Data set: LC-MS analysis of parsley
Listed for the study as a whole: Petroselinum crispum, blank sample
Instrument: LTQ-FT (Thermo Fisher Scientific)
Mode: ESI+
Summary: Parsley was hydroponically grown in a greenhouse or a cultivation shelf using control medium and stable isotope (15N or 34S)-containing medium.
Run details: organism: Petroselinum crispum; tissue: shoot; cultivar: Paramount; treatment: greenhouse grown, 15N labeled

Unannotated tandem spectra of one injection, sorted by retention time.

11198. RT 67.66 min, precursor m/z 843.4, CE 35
S over 50%: m/z 681.4
M 15 to 50%: m/z 591.5
W up to 15%: m/z 559.3,601.4,663.3,705.4,753.4,789.5,807.5,825.3

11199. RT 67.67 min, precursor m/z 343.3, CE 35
S over 50%: m/z 325.2
W up to 15%: m/z 307.1,314.4,315.4

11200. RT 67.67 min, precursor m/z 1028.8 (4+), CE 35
S over 50%: m/z 889.3,926.1,983.1,1011.5,1067.2,1075.1
M 15 to 50%: m/z 719.4,757.5,787.1,815.3,816.7,860.7,955.4,959.6,967.6,984.0,1001.6,1134.0,1168.3,1197.9,1212.4,1254.3

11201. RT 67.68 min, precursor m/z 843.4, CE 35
S over 50%: m/z 682.4
M 15 to 50%: m/z 592.5,681.6
W up to 15%: m/z 559.3,560.4,591.3,602.5,664.4,704.5,706.5,722.4,754.6,772.4,790.5,808.4,826.3

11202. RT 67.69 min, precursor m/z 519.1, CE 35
S over 50%: m/z 271.0
M 15 to 50%: m/z 433.1
W up to 15%: m/z 475.0,500.5,501.3

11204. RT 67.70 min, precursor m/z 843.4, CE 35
S over 50%: m/z 681.3
M 15 to 50%: m/z 591.4
W up to 15%: m/z 559.3,645.5,663.3,705.4,753.3,789.4,807.4,825.4

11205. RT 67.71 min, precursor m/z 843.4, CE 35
S over 50%: m/z 682.5
M 15 to 50%: m/z 592.4,681.5
W up to 15%: m/z 559.5,560.3,591.4,646.4,663.4,664.4,688.3,706.3,718.4,754.5,772.3,790.3,808.5,826.3

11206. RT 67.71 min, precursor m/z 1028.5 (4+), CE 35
S over 50%: m/z 780.4,984.6,995.3,1011.5,1168.0,1234.9,1267.7
M 15 to 50%: m/z 352.9,492.7,503.9,505.2,696.9,807.2,888.6,894.2,924.8,980.0,1009.9,1010.8,1131.7,1142.2,1386.1

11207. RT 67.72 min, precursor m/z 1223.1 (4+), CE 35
S over 50%: m/z 1492.2
M 15 to 50%: m/z 1275.5,1442.7,1486.2
W up to 15%: m/z 625.7,969.9,1064.7,1065.7,1090.1,1091.0,1114.7,1115.4,1177.3,1180.9,1347.1,1371.0,1408.2,1420.0,1466.9,1475.4,1494.1,1774.4

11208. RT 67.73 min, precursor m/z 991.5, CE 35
S over 50%: m/z 831.3
M 15 to 50%: m/z 683.3,701.5,830.4,845.3
W up to 15%: m/z 541.7,633.7,664.6,681.5,682.5,700.8,795.4,811.1,812.5,813.4,829.4,843.1,862.5,863.3,917.4,939.5,975.2

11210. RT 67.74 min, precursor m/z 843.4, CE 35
S over 50%: m/z 682.3
M 15 to 50%: m/z 592.4,681.5
W up to 15%: m/z 559.4,560.4,591.3,663.4,664.3,680.7,706.6,724.3,754.2,790.4,807.9,808.7,826.4

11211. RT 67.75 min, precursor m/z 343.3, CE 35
S over 50%: m/z 325.2
W up to 15%: m/z 307.3,314.4,315.4

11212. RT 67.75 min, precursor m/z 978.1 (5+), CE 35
S over 50%: m/z 1114.4
M 15 to 50%: m/z 844.8,897.0,1118.6
W up to 15%: m/z 624.6,663.3,668.4,722.6,797.0,815.5,869.8,891.7,923.5,944.2,956.4,1077.6,1094.3,1123.4,1131.1,1372.7,1548.6,1623.9

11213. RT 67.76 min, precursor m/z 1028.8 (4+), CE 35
S over 50%: m/z 1010.9,1074.3
M 15 to 50%: m/z 471.4,546.3,572.1,716.3,758.9,898.4,951.9,982.9,983.6,992.7

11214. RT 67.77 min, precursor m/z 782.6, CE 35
S over 50%: m/z 507.9,570.4,574.0,692.2,782.2
M 15 to 50%: m/z 268.2,313.4,494.3,545.1,569.6,578.4,615.6,732.2,738.1,764.0,764.6

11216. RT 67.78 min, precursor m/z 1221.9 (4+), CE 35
S over 50%: m/z 1090.1,1221.8,1274.6,1485.0,1490.8,1491.5
M 15 to 50%: m/z 978.0,989.7,990.4,1063.4,1091.0,1114.2,1262.7,1268.2,1303.5,1308.1,1369.6,1407.7,1435.1,1442.1,1447.5,1479.5

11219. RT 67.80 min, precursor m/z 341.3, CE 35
S over 50%: m/z 323.2
W up to 15%: m/z 109.0,121.0,123.0,135.0,147.0,161.0,177.1,217.1,231.1,247.2,283.3,295.3,296.7,299.2,305.1

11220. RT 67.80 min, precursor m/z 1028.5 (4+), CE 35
S over 50%: m/z 824.4,867.6,889.6,1011.4
M 15 to 50%: m/z 390.6,518.8,727.3,849.4,880.2,888.6,899.6,951.6,982.5,1076.0,1150.5,1167.9,1168.5,1169.4,1197.5,1206.6,1281.8,1775.0

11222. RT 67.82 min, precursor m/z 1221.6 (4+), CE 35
S over 50%: m/z 1090.0,1222.0,1485.2,1491.3
M 15 to 50%: m/z 990.1,1274.5,1369.9,1407.7,1436.0
W up to 15%: m/z 607.5,645.9,777.4,878.1,897.5,978.0,979.1,1056.2,1176.2,1267.8,1269.4,1441.9,1473.0

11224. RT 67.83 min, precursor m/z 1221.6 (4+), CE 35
S over 50%: m/z 1275.3,1492.1
M 15 to 50%: m/z 1063.8,1091.0,1114.8,1371.1,1408.8,1430.8,1442.9,1486.0
W up to 15%: m/z 561.3,717.2,1092.4,1176.4,1231.2,1269.7,1276.1,1298.9,1359.7,1486.8,1510.3,1569.9

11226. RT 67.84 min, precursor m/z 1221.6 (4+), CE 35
S over 50%: m/z 878.1,977.9,990.0,1090.0,1222.0
M 15 to 50%: m/z 778.8,889.9,1090.8,1274.1,1407.0,1478.2,1484.1,1490.4
W up to 15%: m/z 755.1,799.5,867.1,896.3,1123.0,1195.1,1369.6,1408.0,1484.8

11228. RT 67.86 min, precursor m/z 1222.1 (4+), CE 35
S over 50%: m/z 1089.9,1441.8,1484.8,1491.0
M 15 to 50%: m/z 878.1,889.9,917.3,977.9,990.0,1091.0,1222.1,1262.4,1274.3,1275.2,1359.6,1407.0
W up to 15%: m/z 413.4,777.6,978.7,1235.5,1369.7,1407.7

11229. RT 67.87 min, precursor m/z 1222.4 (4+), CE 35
S over 50%: m/z 1491.2
M 15 to 50%: m/z 990.0,1090.1,1222.0,1274.7,1407.8,1441.8,1485.5
W up to 15%: m/z 774.3,878.1,1036.1,1063.4,1069.9,1091.1,1114.1,1175.3,1176.1,1369.4,1370.0,1442.5,1530.2,1836.9

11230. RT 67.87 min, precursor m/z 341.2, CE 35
S over 50%: m/z 323.3
W up to 15%: m/z 123.0,135.0,247.4,253.2,305.2

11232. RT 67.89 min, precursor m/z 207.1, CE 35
S over 50%: m/z 177.0
M 15 to 50%: m/z 149.1,151.1,189.1
W up to 15%: m/z 89.0,129.0,132.9,144.9,146.9,179.1

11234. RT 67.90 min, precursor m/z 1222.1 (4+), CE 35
S over 50%: m/z 1089.9,1490.7
M 15 to 50%: m/z 977.8,990.1,1091.1,1222.0,1274.2,1275.3,1369.4,1370.4,1408.0,1441.3,1484.8,1591.1
W up to 15%: m/z 878.2,890.1,1063.2,1262.5,1264.6,1407.4,1454.7,1491.5

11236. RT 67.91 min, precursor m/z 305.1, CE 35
S over 50%: m/z 203.0

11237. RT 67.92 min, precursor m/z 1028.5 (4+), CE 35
S over 50%: m/z 661.5,829.2,832.8,925.9,1074.5,1223.6,1224.9
M 15 to 50%: m/z 337.3,603.4,692.1,775.6,783.7,879.7,894.3,914.4,951.5,971.0,1011.2,1168.4,1262.6

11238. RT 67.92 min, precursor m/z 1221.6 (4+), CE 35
S over 50%: m/z 1090.2
M 15 to 50%: m/z 977.8,990.1,1369.7
W up to 15%: m/z 437.1,521.9,703.5,746.1,766.4,778.0,801.0,832.8,858.1,865.8,878.2,890.0,929.9,1145.4,1206.0,1223.2,1240.8,1616.6

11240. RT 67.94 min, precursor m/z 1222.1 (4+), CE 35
S over 50%: m/z 990.0,1089.8,1221.9,1441.7,1490.9
M 15 to 50%: m/z 777.9,879.1,979.0,1063.5,1090.8,1121.2,1176.2,1268.7,1274.3,1401.4,1407.5,1479.0,1484.8
W up to 15%: m/z 878.1,1155.0,1488.1,1493.1

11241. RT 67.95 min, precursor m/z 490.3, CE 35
S over 50%: m/z 365.0
W up to 15%: m/z 147.0,454.1,454.8,472.1,473.1

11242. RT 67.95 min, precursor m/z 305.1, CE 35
S over 50%: m/z 203.0
W up to 15%: m/z 287.1

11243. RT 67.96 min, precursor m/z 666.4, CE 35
S over 50%: m/z 541.0
W up to 15%: m/z 191.0,235.0,279.0,322.5,323.1,367.1,499.0

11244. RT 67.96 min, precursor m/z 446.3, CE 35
S over 50%: m/z 321.1
M 15 to 50%: m/z 410.8,428.4
W up to 15%: m/z 270.9,299.2,338.2,348.6,355.4,384.3,385.4,400.0,405.0,406.5,409.7,415.1,427.8,429.1,430.1,436.7

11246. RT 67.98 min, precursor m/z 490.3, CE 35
S over 50%: m/z 365.0
W up to 15%: m/z 147.0,234.9,454.7,472.3

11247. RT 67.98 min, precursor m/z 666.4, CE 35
S over 50%: m/z 541.1
M 15 to 50%: m/z 279.0
W up to 15%: m/z 191.0,235.0,323.0,367.2,411.0,498.9

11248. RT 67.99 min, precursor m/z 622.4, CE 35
S over 50%: m/z 497.1
W up to 15%: m/z 191.0,234.9,278.9,323.0,367.0,455.0,604.1

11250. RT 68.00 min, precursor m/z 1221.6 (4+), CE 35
S over 50%: m/z 1274.8,1485.5,1491.6
M 15 to 50%: m/z 989.9,1063.2,1090.0,1091.0,1222.0,1408.3,1441.8,1442.4
W up to 15%: m/z 413.2,877.8,1061.9,1063.9,1176.4,1273.7,1342.8,1363.9,1370.7,1402.4,1436.1

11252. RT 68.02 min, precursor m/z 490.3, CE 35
S over 50%: m/z 365.1
W up to 15%: m/z 147.0,454.9,472.3

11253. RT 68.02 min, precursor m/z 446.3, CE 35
S over 50%: m/z 321.1
M 15 to 50%: m/z 410.6,428.8
W up to 15%: m/z 427.6

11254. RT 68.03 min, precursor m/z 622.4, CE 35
S over 50%: m/z 497.2
M 15 to 50%: m/z 496.5
W up to 15%: m/z 191.0,235.1,278.9,323.0,367.0,455.1

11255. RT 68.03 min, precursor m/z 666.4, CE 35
S over 50%: m/z 541.1
W up to 15%: m/z 191.0,235.1,278.9,322.9,367.0,411.1,499.1,648.3

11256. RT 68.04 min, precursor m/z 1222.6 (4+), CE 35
S over 50%: m/z 1274.8,1485.5,1491.5
M 15 to 50%: m/z 877.9,1063.5,1090.0,1370.0,1407.8,1408.4
W up to 15%: m/z 776.6,778.1,860.9,990.0,991.1,1062.6,1127.6,1175.8,1370.8,1427.4,1442.5,1465.9,1486.1

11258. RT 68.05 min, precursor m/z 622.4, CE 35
S over 50%: m/z 497.1
M 15 to 50%: m/z 235.0
W up to 15%: m/z 191.0,278.9,323.0,367.0,455.1,496.4

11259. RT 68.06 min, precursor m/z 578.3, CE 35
S over 50%: m/z 453.1
W up to 15%: m/z 190.9,235.0,279.0,411.0

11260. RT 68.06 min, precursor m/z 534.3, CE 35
S over 50%: m/z 409.1
W up to 15%: m/z 191.0,235.0,278.9,367.0

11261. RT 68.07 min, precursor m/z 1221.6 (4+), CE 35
S over 50%: m/z 1491.5
M 15 to 50%: m/z 1090.0,1274.6,1275.4,1370.1,1407.9,1442.5,1485.7
W up to 15%: m/z 877.9,979.0,990.0,1045.4,1091.0,1139.1,1175.5,1268.7,1371.1,1441.8,1452.4,1486.6,1513.2,1817.0

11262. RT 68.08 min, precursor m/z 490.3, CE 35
S over 50%: m/z 366.1
M 15 to 50%: m/z 365.0
W up to 15%: m/z 146.9,454.7,455.6,473.1

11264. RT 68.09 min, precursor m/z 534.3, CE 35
S over 50%: m/z 409.0
W up to 15%: m/z 191.0,235.0,278.9,367.1

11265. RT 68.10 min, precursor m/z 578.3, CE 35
S over 50%: m/z 453.1
W up to 15%: m/z 191.0,235.1,278.9,411.0

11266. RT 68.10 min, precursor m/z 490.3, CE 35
S over 50%: m/z 366.2
M 15 to 50%: m/z 365.0
W up to 15%: m/z 147.1,234.9,454.8,455.7,473.3

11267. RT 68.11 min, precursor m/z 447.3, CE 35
S over 50%: m/z 322.0
M 15 to 50%: m/z 321.0,411.7,429.1,430.1
W up to 15%: m/z 170.9,239.1,291.2,303.2,311.5,329.3,335.3,341.0,358.0,359.4,385.1,387.2,409.1,417.9,421.7,431.2,447.5

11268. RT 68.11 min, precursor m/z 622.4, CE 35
S over 50%: m/z 498.2
M 15 to 50%: m/z 497.1
W up to 15%: m/z 191.1,192.1,235.0,236.1,279.0,280.1,287.3,322.8,324.1,368.0,455.1,456.2,563.4,593.3,605.2

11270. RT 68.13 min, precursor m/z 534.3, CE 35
S over 50%: m/z 409.0
W up to 15%: m/z 190.9,234.9,278.9,367.1

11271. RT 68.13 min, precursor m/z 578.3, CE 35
S over 50%: m/z 453.1
W up to 15%: m/z 191.0,235.1,278.9,411.0

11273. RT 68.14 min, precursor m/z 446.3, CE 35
S over 50%: m/z 320.9,322.1,429.2
M 15 to 50%: m/z 411.4,429.9
W up to 15%: m/z 209.0,254.8,271.1,278.9,300.9,315.2,344.9,373.1,375.0,384.6,389.3,398.2,401.5,405.4,415.0,431.0

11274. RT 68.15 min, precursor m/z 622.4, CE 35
S over 50%: m/z 497.3,498.2
W up to 15%: m/z 188.6,191.0,191.9,234.5,235.1,236.1,278.9,280.0,323.0,324.1,368.1,455.1,456.0,461.3,534.9,591.3,605.3

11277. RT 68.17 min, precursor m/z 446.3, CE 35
S over 50%: m/z 322.2
M 15 to 50%: m/z 321.1,429.2
W up to 15%: m/z 219.1,267.5,286.9,311.3,313.2,335.3,339.8,357.2,387.2,401.3,410.7,411.7,430.0

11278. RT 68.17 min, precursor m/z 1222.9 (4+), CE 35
S over 50%: m/z 1485.8,1491.9
M 15 to 50%: m/z 1089.9,1268.9,1275.2,1408.6,1442.4
W up to 15%: m/z 778.1,878.0,1064.4,1090.9,1107.9,1162.5,1176.3,1223.0,1265.6,1274.1,1346.8,1365.0,1370.9,1430.3,1446.3

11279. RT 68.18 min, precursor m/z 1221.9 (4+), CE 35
S over 50%: m/z 990.0,1090.0,1222.0
M 15 to 50%: m/z 1175.2,1441.3,1491.0
W up to 15%: m/z 654.1,871.6,877.9,879.1,890.0,977.7,1049.2,1062.5,1212.7,1269.0,1357.4,1401.3,1408.6,1484.6,1734.8,1925.6

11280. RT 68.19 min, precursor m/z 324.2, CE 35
S over 50%: m/z 268.1
W up to 15%: m/z 212.1

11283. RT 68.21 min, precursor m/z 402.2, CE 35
S over 50%: m/z 340.4
M 15 to 50%: m/z 384.1,385.1
W up to 15%: m/z 179.1,181.2,182.2,202.1,205.0,209.2,214.5,221.2,267.3,270.9,297.3,312.3,325.1,341.6,353.3,357.3,365.8,369.1,375.3

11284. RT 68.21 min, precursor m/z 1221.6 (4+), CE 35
S over 50%: m/z 1275.1,1486.0,1491.8
M 15 to 50%: m/z 951.1,989.9,1090.0,1091.0,1114.7,1269.0,1370.6,1408.7,1442.5,1492.5,1785.0
W up to 15%: m/z 960.5,990.7,1063.1,1064.2,1183.3,1207.0,1430.2,1837.3
